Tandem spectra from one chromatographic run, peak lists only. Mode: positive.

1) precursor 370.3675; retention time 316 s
peak 58.066 221
peak 92.021 14
peak 116.968 922
peak 118.984 46
peak 134.979 19
peak 152.989 19
peak 159.015 30
peak 161.030 19
peak 184.855 42
peak 192.897 17
peak 195.036 999
peak 252.954 15
peak 268.950 61
peak 295.003 18
peak 296.331 173
peak 297.335 17
peak 310.996 58
peak 329.007 125
peak 353.042 22
peak 370.367 374

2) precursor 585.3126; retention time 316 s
peak 59.050 21
peak 73.029 26
peak 104.107 25
peak 116.968 699
peak 134.978 27
peak 152.989 11
peak 195.036 999
peak 196.040 23
peak 240.125 10
peak 257.130 10
peak 271.144 38
peak 299.139 794
peak 300.142 84

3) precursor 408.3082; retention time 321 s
peak 81.019 999
peak 89.060 47
peak 94.027 365
peak 95.035 50
peak 108.042 97
peak 122.058 86
peak 136.073 70
peak 137.081 34
peak 150.089 117
peak 164.104 145
peak 178.120 157
peak 192.136 81
peak 206.151 102
peak 220.167 54
peak 221.175 701
peak 222.179 64
peak 248.162 53
peak 250.177 938
peak 251.180 55
peak 266.172 326
peak 362.301 74
peak 406.291 83

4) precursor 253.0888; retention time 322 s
peak 59.061 999
peak 67.055 14
peak 81.070 20
peak 92.023 24
peak 95.086 19
peak 108.927 244
peak 116.968 486
peak 126.937 39
peak 132.963 91
peak 134.978 12
peak 150.956 19
peak 168.984 193
peak 193.003 15
peak 195.036 477
peak 196.040 10
peak 211.032 34

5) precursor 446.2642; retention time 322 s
peak 57.071 15
peak 59.061 275
peak 60.056 72
peak 60.082 860
peak 61.085 43
peak 71.086 32
peak 81.070 32
peak 83.086 11
peak 85.102 27
peak 93.070 12
peak 95.086 14
peak 149.023 138
peak 167.034 13
peak 170.043 34
peak 173.132 13
peak 228.197 12
peak 231.138 13
peak 378.260 25
peak 410.287 999
peak 411.290 92
peak 446.264 818

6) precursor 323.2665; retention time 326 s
peak 57.071 39
peak 62.982 111
peak 67.055 31
peak 68.964 23
peak 69.070 105
peak 70.066 23
peak 71.086 41
peak 72.081 27
peak 81.071 43
peak 83.022 999
peak 83.086 40
peak 95.086 50
peak 109.102 37
peak 123.116 31
peak 240.268 543
peak 263.234 145
peak 282.314 32
peak 283.274 180
peak 300.314 32
peak 323.266 478

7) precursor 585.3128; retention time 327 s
peak 59.061 16
peak 60.082 12
peak 71.086 11
peak 73.029 14
peak 116.968 687
peak 134.979 26
peak 152.990 11
peak 195.036 999
peak 196.040 16
peak 271.144 25
peak 299.139 490
peak 300.142 46

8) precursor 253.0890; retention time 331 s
peak 57.071 13
peak 59.061 999
peak 67.055 12
peak 69.070 16
peak 81.070 24
peak 92.019 13
peak 92.024 18
peak 95.086 23
peak 108.927 307
peak 109.102 13
peak 116.968 504
peak 126.937 51
peak 132.963 95
peak 149.162 13
peak 150.955 42
peak 150.973 21
peak 152.990 15
peak 168.984 190
peak 173.944 12
peak 193.003 15
peak 195.036 443
peak 211.031 13

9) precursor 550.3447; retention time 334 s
peak 59.061 24
peak 60.082 23
peak 67.055 49
peak 69.071 27
peak 81.070 12
peak 86.097 21
peak 92.018 24
peak 92.024 31
peak 93.070 12
peak 95.086 22
peak 104.107 116
peak 107.056 12
peak 107.086 16
peak 109.102 18
peak 116.968 726
peak 134.978 25
peak 184.073 114
peak 195.036 999
peak 223.167 14
peak 356.388 18
peak 515.411 17

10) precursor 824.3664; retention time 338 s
peak 150.055 20
peak 182.026 22
peak 229.024 27
peak 293.073 69
peak 303.081 21
peak 304.088 60
peak 307.089 35
peak 308.097 14
peak 316.088 13
peak 318.069 45
peak 319.075 38
peak 320.029 12
peak 320.086 30
peak 333.091 62
peak 334.099 112
peak 335.053 47
peak 335.103 15
peak 336.023 19
peak 366.071 999
peak 367.074 58
peak 630.192 17
peak 824.365 500

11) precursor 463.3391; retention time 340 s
peak 58.066 18
peak 59.061 112
peak 67.055 15
peak 69.070 25
peak 79.055 19
peak 81.070 28
peak 92.023 18
peak 95.086 52
peak 107.085 24
peak 109.102 22
peak 121.101 14
peak 159.027 775
peak 183.099 999
peak 184.102 17
peak 196.064 26
peak 211.130 105
peak 275.199 19
peak 295.224 47
peak 303.229 255
peak 304.232 21
peak 360.323 86
peak 423.272 325

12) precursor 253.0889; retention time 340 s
peak 59.061 999
peak 108.927 41
peak 116.968 388
peak 134.979 13
peak 168.984 23
peak 195.036 422

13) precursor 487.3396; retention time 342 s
peak 59.061 154
peak 92.023 51
peak 120.966 19
peak 176.992 197
peak 189.088 211
peak 191.104 86
peak 207.100 52
peak 209.115 191
peak 245.151 469
peak 246.154 18
peak 247.166 145
peak 263.161 302
peak 265.177 236
peak 301.213 115
peak 303.229 64
peak 321.240 999
peak 321.278 18
peak 322.244 70
peak 427.258 49
peak 443.310 19
peak 445.268 384
peak 487.338 853

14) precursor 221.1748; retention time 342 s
peak 58.066 19
peak 59.061 18
peak 67.003 17
peak 81.019 999
peak 82.023 14
peak 92.019 17
peak 92.023 23
peak 94.027 673
peak 95.035 109
peak 98.976 177
peak 108.042 108
peak 116.986 69
peak 118.984 109
peak 119.049 31
peak 122.057 50
peak 136.073 104
peak 150.088 96
peak 161.030 23
peak 161.133 18
peak 164.104 75
peak 178.120 142
peak 192.136 60

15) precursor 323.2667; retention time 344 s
peak 57.071 23
peak 62.982 174
peak 67.055 12
peak 69.071 24
peak 72.081 18
peak 81.070 17
peak 83.022 999
peak 83.086 33
peak 91.036 13
peak 92.020 45
peak 92.025 28
peak 95.086 15
peak 97.101 18
peak 109.101 18
peak 109.967 13
peak 116.071 19
peak 240.268 130
peak 263.233 162
peak 282.279 199
peak 283.279 22
peak 323.267 463

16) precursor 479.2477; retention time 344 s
peak 59.061 14
peak 81.070 5
peak 92.022 7
peak 95.086 7
peak 107.085 5
peak 114.914 193
peak 116.968 5
peak 156.960 68
peak 195.037 16
peak 207.100 7
peak 217.018 127
peak 303.230 15
peak 420.277 14
peak 439.141 109
peak 439.197 6
peak 457.149 6
peak 461.361 23
peak 479.248 999

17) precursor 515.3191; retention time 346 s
peak 57.071 45
peak 59.061 165
peak 71.086 59
peak 81.070 32
peak 83.086 41
peak 85.101 31
peak 97.101 34
peak 101.060 24
peak 116.968 464
peak 129.054 26
peak 134.978 43
peak 163.148 46
peak 181.159 38
peak 194.052 20
peak 195.036 999
peak 199.169 37
peak 235.078 397
peak 281.247 28
peak 299.258 20
peak 457.266 129
peak 474.295 158
peak 475.299 28

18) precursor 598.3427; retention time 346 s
peak 59.061 198
peak 60.081 12
peak 73.029 36
peak 81.070 12
peak 89.060 11
peak 104.107 17
peak 120.081 11
peak 130.909 15
peak 217.018 999
peak 218.021 12
peak 404.313 257
peak 405.316 14

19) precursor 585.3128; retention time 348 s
peak 59.061 16
peak 73.029 29
peak 81.070 12
peak 89.060 10
peak 104.107 27
peak 116.968 739
peak 134.979 16
peak 195.036 999
peak 196.039 29
peak 217.017 11
peak 299.139 137
peak 567.400 13

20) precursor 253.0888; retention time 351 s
peak 59.061 999
peak 71.086 10
peak 81.071 10
peak 92.022 19
peak 98.985 12
peak 108.927 256
peak 116.968 418
peak 126.938 34
peak 132.963 69
peak 150.955 19
peak 168.984 158
peak 193.003 15
peak 195.036 436
peak 211.031 12

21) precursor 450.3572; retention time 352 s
peak 57.071 34
peak 59.061 141
peak 60.082 999
peak 71.086 55
peak 73.029 13
peak 81.070 18
peak 89.060 20
peak 92.021 48
peak 93.070 13
peak 109.101 14
peak 127.112 11
peak 133.086 13
peak 149.023 239
peak 150.026 14
peak 167.034 18
peak 273.018 12
peak 450.364 15

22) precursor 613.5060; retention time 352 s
peak 57.071 86
peak 59.061 673
peak 60.082 114
peak 81.070 23
peak 83.086 20
peak 95.086 40
peak 116.968 76
peak 125.071 41
peak 126.055 22
peak 195.036 107
peak 208.145 159
peak 209.128 174
peak 218.128 115
peak 274.191 20
peak 292.202 999
peak 293.206 73
peak 344.198 38
peak 470.375 214
peak 536.419 42
peak 554.431 669
peak 555.432 68
peak 613.510 244

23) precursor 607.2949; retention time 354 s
peak 70.953 21
peak 89.060 108
peak 92.022 26
peak 92.050 42
peak 95.086 29
peak 100.113 38
peak 102.965 23
peak 111.848 25
peak 116.968 41
peak 132.077 49
peak 159.188 26
peak 195.036 123
peak 217.018 999
peak 218.021 39
peak 301.141 38
peak 320.083 39
peak 326.164 33
peak 368.089 180
peak 413.266 599
peak 562.151 29
peak 562.377 39
peak 591.371 28

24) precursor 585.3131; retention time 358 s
peak 73.029 11
peak 86.097 18
peak 89.060 11
peak 92.019 10
peak 104.107 51
peak 116.968 689
peak 134.979 30
peak 195.036 999
peak 196.039 28
peak 217.018 270
peak 299.138 36
peak 361.232 141
peak 392.313 43
peak 521.418 11
peak 525.332 28
peak 526.332 22

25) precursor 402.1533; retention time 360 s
peak 57.071 34
peak 59.061 42
peak 70.053 197
peak 83.061 121
peak 92.023 85
peak 105.070 39
peak 108.081 37
peak 119.017 35
peak 120.081 33
peak 173.021 125
peak 200.068 87
peak 212.068 52
peak 216.062 48
peak 229.094 96
peak 241.094 178
peak 257.089 50
peak 267.073 38
peak 289.098 138
peak 345.162 114
peak 374.147 999
peak 375.151 82
peak 402.153 203

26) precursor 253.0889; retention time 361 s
peak 57.071 10
peak 59.061 999
peak 60.064 11
peak 71.086 16
peak 81.071 16
peak 90.917 12
peak 92.022 20
peak 95.086 15
peak 98.984 14
peak 108.927 248
peak 109.101 11
peak 116.968 456
peak 126.937 42
peak 132.963 83
peak 134.979 11
peak 150.955 32
peak 168.984 192
peak 193.002 19
peak 195.036 450
peak 211.031 34

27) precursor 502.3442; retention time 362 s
peak 57.071 40
peak 133.065 24
peak 177.091 30
peak 289.098 176
peak 345.161 455
peak 346.164 27
peak 401.223 999
peak 402.227 93
peak 457.286 652
peak 458.289 73
peak 502.344 91

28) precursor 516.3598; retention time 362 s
peak 57.071 48
peak 59.061 999
peak 60.082 325
peak 92.021 22
peak 289.098 199
peak 345.161 462
peak 346.162 36
peak 401.224 998
peak 402.227 97
peak 457.286 695
peak 457.334 11
peak 458.289 77
peak 516.357 112

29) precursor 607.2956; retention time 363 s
peak 89.060 136
peak 92.021 158
peak 116.969 44
peak 195.036 69
peak 217.018 999
peak 218.020 52
peak 244.105 31
peak 326.166 38
peak 328.160 47
peak 388.339 35
peak 412.352 33
peak 413.266 562
peak 414.296 127
peak 444.214 36
peak 590.394 48

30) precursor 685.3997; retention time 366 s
peak 57.071 31
peak 71.086 30
peak 85.102 25
peak 89.060 28
peak 92.019 43
peak 92.025 34
peak 116.968 31
peak 171.069 19
peak 177.112 21
peak 195.036 68
peak 211.069 24
peak 217.018 69
peak 268.140 79
peak 491.310 121
peak 491.371 999
peak 492.374 137

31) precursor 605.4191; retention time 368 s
peak 57.071 165
peak 69.071 19
peak 81.070 20
peak 92.023 20
peak 116.968 35
peak 159.032 75
peak 160.016 41
peak 195.036 44
peak 208.145 30
peak 217.018 430
peak 242.105 275
peak 243.089 196
peak 252.089 86
peak 326.162 999
peak 327.166 67
peak 368.425 146
peak 369.425 64
peak 378.157 48
peak 504.334 150
peak 570.376 19
peak 588.392 710
peak 589.397 125

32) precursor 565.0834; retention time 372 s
peak 89.060 91
peak 116.968 609
peak 118.984 35
peak 133.086 36
peak 134.979 22
peak 152.989 11
peak 159.015 28
peak 184.073 24
peak 184.856 33
peak 192.897 31
peak 195.036 999
peak 196.039 19
peak 268.949 56
peak 310.996 57
peak 329.007 88
peak 353.043 30
peak 371.054 683
peak 372.059 40
peak 547.333 21

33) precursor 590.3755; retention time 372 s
peak 92.020 11
peak 116.968 639
peak 120.081 265
peak 121.084 33
peak 134.979 18
peak 180.102 116
peak 195.036 999
peak 196.039 31
peak 328.160 43

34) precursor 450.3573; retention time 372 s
peak 57.071 38
peak 59.061 155
peak 60.082 999
peak 71.086 63
peak 73.029 20
peak 81.070 33
peak 83.086 21
peak 89.060 19
peak 92.023 26
peak 95.086 48
peak 107.086 34
peak 109.102 38
peak 123.117 13
peak 149.023 242
peak 150.027 14
peak 167.034 18
peak 336.325 21
peak 368.352 35
peak 405.354 35
peak 415.358 51
peak 430.103 12
peak 431.349 12

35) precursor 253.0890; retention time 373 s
peak 59.061 999
peak 81.070 11
peak 92.023 12
peak 95.086 12
peak 108.927 278
peak 116.968 417
peak 126.937 31
peak 132.963 87
peak 134.979 16
peak 150.956 14
peak 168.984 169
peak 193.003 31
peak 195.036 411
peak 196.040 13
peak 211.031 14

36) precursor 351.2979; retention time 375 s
peak 69.071 41
peak 70.053 39
peak 83.022 999
peak 83.061 40
peak 86.097 41
peak 109.045 74
peak 118.065 60
peak 123.024 125
peak 138.071 38
peak 148.055 64
peak 150.071 47
peak 171.120 79
peak 179.098 80
peak 191.098 92
peak 212.087 127
peak 239.097 37
peak 253.113 105
peak 268.299 148
peak 281.132 179
peak 291.265 215
peak 324.150 758
peak 351.298 738

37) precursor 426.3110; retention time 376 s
peak 69.070 10
peak 217.016 11
peak 376.318 64
peak 390.259 10
peak 390.334 999
peak 391.337 124
peak 426.311 457

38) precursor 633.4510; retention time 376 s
peak 57.071 121
peak 81.897 23
peak 92.021 111
peak 95.086 44
peak 195.036 38
peak 196.208 27
peak 217.017 49
peak 242.106 149
peak 243.089 123
peak 252.091 36
peak 326.163 999
peak 327.164 31
peak 440.314 175
peak 504.337 48
peak 588.390 382
peak 633.454 248

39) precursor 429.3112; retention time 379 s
peak 81.071 11
peak 165.091 126
peak 376.318 65
peak 377.323 35
peak 390.334 999
peak 391.337 561
peak 392.340 160
peak 393.342 20
peak 429.311 236

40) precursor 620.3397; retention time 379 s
peak 64.970 10
peak 73.029 12
peak 92.024 12
peak 195.035 12
peak 198.099 10
peak 217.018 70
peak 376.318 64
peak 390.334 999
peak 391.337 149
peak 426.251 13
peak 426.310 888
peak 427.314 113
peak 441.505 11
peak 460.858 12

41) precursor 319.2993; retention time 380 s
peak 57.071 37
peak 67.055 363
peak 69.070 135
peak 79.055 64
peak 81.070 611
peak 83.086 107
peak 92.020 40
peak 93.070 79
peak 95.086 670
peak 97.101 89
peak 105.070 68
peak 107.086 86
peak 109.101 410
peak 121.101 121
peak 123.117 188
peak 133.101 37
peak 135.117 77
peak 137.132 106
peak 151.147 30
peak 161.132 34
peak 301.288 132
peak 319.298 999

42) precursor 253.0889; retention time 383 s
peak 57.071 17
peak 59.061 999
peak 67.055 15
peak 71.086 12
peak 81.070 19
peak 92.023 45
peak 95.086 35
peak 98.985 12
peak 108.927 302
peak 116.968 478
peak 126.937 41
peak 132.963 84
peak 134.979 15
peak 150.956 34
peak 152.989 14
peak 168.984 232
peak 193.003 20
peak 195.036 394
peak 196.040 12
peak 211.032 13

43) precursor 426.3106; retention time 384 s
peak 376.318 67
peak 390.334 999
peak 391.337 119
peak 426.311 412

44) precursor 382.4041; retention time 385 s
peak 57.071 27
peak 58.066 999
peak 59.069 21
peak 69.070 10
peak 71.086 23
peak 81.070 23
peak 85.102 12
peak 92.021 11
peak 95.086 24
peak 324.362 904
peak 324.392 12
peak 324.404 11
peak 325.366 105
peak 354.372 25
peak 382.403 981

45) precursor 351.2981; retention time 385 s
peak 58.066 48
peak 69.070 36
peak 83.022 999
peak 83.061 78
peak 92.022 102
peak 105.070 39
peak 123.024 84
peak 138.071 109
peak 150.071 47
peak 162.071 80
peak 171.120 80
peak 179.097 91
peak 191.099 87
peak 212.087 90
peak 253.113 89
peak 266.109 39
peak 268.299 175
peak 281.131 158
peak 291.266 183
peak 311.306 44
peak 324.150 952
peak 351.297 628

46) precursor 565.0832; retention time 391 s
peak 89.060 66
peak 116.968 594
peak 118.984 31
peak 133.086 33
peak 134.979 32
peak 152.989 20
peak 159.015 27
peak 184.856 29
peak 192.897 26
peak 195.036 999
peak 196.039 21
peak 268.949 73
peak 310.996 51
peak 329.006 79
peak 353.042 23
peak 371.054 712
peak 372.058 39
peak 547.332 27

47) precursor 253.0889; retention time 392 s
peak 59.061 999
peak 69.071 10
peak 81.070 15
peak 92.023 36
peak 108.927 283
peak 109.101 10
peak 116.968 435
peak 126.937 44
peak 132.963 93
peak 150.956 37
peak 150.973 15
peak 168.984 205
peak 193.003 36
peak 195.036 434
peak 211.031 18

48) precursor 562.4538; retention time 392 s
peak 59.061 22
peak 92.024 17
peak 100.113 18
peak 104.108 19
peak 116.968 896
peak 134.978 109
peak 152.989 27
peak 195.036 980
peak 237.083 999
peak 237.107 25
peak 326.378 378
peak 327.383 28
peak 339.248 23
peak 368.425 182
peak 437.170 14
peak 493.497 16

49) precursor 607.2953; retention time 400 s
peak 59.061 29
peak 76.066 24
peak 89.060 101
peak 92.018 22
peak 92.023 88
peak 101.940 24
peak 116.968 31
peak 184.074 28
peak 195.036 29
peak 217.018 999
peak 256.158 29
peak 275.817 26
peak 301.141 40
peak 313.698 32
peak 400.814 33
peak 413.266 579
peak 414.265 30
peak 463.939 25
peak 525.700 27
peak 547.698 25

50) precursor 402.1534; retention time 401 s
peak 59.061 34
peak 69.046 34
peak 70.053 161
peak 83.061 85
peak 84.069 34
peak 89.060 35
peak 92.023 46
peak 105.070 46
peak 173.021 121
peak 188.069 84
peak 200.069 85
peak 212.068 87
peak 216.064 44
peak 229.095 51
peak 241.094 173
peak 257.090 47
peak 267.074 34
peak 331.131 88
peak 359.130 36
peak 374.147 999
peak 375.151 51
peak 402.153 94

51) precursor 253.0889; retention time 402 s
peak 57.071 10
peak 59.061 999
peak 67.055 11
peak 81.070 11
peak 90.917 10
peak 92.022 12
peak 95.086 15
peak 108.927 216
peak 116.968 451
peak 126.937 48
peak 132.963 77
peak 134.978 13
peak 150.956 17
peak 168.984 149
peak 193.002 27
peak 195.036 400
peak 196.039 11

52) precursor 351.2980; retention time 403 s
peak 62.982 39
peak 83.022 999
peak 92.020 11
peak 109.045 12
peak 150.071 14
peak 212.087 11
peak 253.113 11
peak 268.300 48
peak 281.131 10
peak 291.265 178
peak 310.309 10
peak 324.150 115
peak 351.298 641

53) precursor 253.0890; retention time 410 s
peak 59.061 999
peak 81.070 19
peak 95.086 19
peak 108.927 52
peak 116.968 410
peak 132.964 20
peak 168.984 35
peak 195.036 418
peak 196.040 18

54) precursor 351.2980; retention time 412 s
peak 62.982 32
peak 83.022 999
peak 92.018 13
peak 92.023 38
peak 162.072 10
peak 212.088 11
peak 268.300 45
peak 281.131 14
peak 291.266 195
peak 311.304 13
peak 324.151 86
peak 351.297 593

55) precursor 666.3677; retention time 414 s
peak 57.070 133
peak 69.034 56
peak 83.049 49
peak 147.117 114
peak 159.080 33
peak 215.143 53
peak 223.051 272
peak 241.062 42
peak 244.997 58
peak 271.205 69
peak 279.114 119
peak 297.124 25
peak 321.028 26
peak 335.177 42
peak 377.090 33
peak 433.154 107
peak 453.122 93
peak 509.185 180
peak 565.248 62
peak 621.310 999
peak 622.312 158
peak 666.367 246

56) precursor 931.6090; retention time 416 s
peak 69.035 46
peak 83.050 52
peak 147.117 76
peak 159.080 43
peak 215.143 49
peak 223.052 325
peak 241.062 45
peak 244.997 42
peak 268.299 527
peak 269.303 34
peak 271.205 78
peak 279.114 122
peak 311.305 120
peak 335.177 45
peak 377.092 29
peak 397.059 31
peak 433.153 81
peak 453.122 90
peak 509.185 159
peak 565.246 78
peak 621.310 999
peak 622.314 120

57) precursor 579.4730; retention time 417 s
peak 59.061 999
peak 67.055 10
peak 69.071 12
peak 81.070 26
peak 95.086 12
peak 109.102 18
peak 561.487 21

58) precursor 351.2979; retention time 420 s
peak 83.022 999
peak 92.019 17
peak 92.024 38
peak 268.298 37
peak 281.133 11
peak 291.265 216
peak 324.149 92
peak 351.298 595

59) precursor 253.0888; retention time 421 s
peak 59.061 999
peak 92.023 21
peak 108.927 41
peak 116.968 404
peak 132.964 20
peak 168.983 37
peak 193.003 13
peak 195.036 433
peak 196.040 15

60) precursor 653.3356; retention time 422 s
peak 55.055 75
peak 57.071 170
peak 59.061 159
peak 83.050 999
peak 117.010 781
peak 147.020 109
peak 147.080 99
peak 147.117 105
peak 159.021 52
peak 165.031 87
peak 189.031 464
peak 211.051 84
peak 227.047 52
peak 241.062 192
peak 245.093 195
peak 323.177 56
peak 353.187 129
peak 361.096 56
peak 383.197 78
peak 391.106 179
peak 447.169 475
peak 653.336 800

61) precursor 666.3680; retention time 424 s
peak 57.071 144
peak 69.035 44
peak 83.050 39
peak 147.117 122
peak 159.080 33
peak 215.142 44
peak 223.052 267
peak 241.062 58
peak 244.997 65
peak 271.206 52
peak 279.114 125
peak 321.026 38
peak 335.177 56
peak 397.060 27
peak 433.154 108
peak 453.122 98
peak 509.185 174
peak 510.187 24
peak 565.248 73
peak 621.310 999
peak 622.312 174
peak 666.367 218

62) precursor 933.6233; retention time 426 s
peak 83.050 355
peak 117.010 791
peak 147.020 108
peak 147.080 43
peak 147.117 38
peak 159.021 112
peak 165.031 164
peak 211.051 52
peak 215.084 63
peak 223.051 57
peak 268.299 153
peak 269.304 37
peak 331.086 56
peak 353.187 70
peak 361.096 179
peak 387.149 56
peak 417.159 412
peak 418.162 38
peak 621.310 74
peak 622.313 115
peak 623.325 999
peak 624.329 134

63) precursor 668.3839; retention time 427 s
peak 57.071 107
peak 75.000 51
peak 83.050 466
peak 117.010 999
peak 147.020 142
peak 147.080 66
peak 147.116 66
peak 159.020 181
peak 165.031 206
peak 211.052 66
peak 215.082 68
peak 229.002 55
peak 323.176 48
peak 331.087 63
peak 353.187 76
peak 361.095 218
peak 387.149 71
peak 417.159 495
peak 418.160 37
peak 622.313 86
peak 623.325 939
peak 624.326 141

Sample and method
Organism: Homo sapiens
Instrument: Q-Exactive MS
Study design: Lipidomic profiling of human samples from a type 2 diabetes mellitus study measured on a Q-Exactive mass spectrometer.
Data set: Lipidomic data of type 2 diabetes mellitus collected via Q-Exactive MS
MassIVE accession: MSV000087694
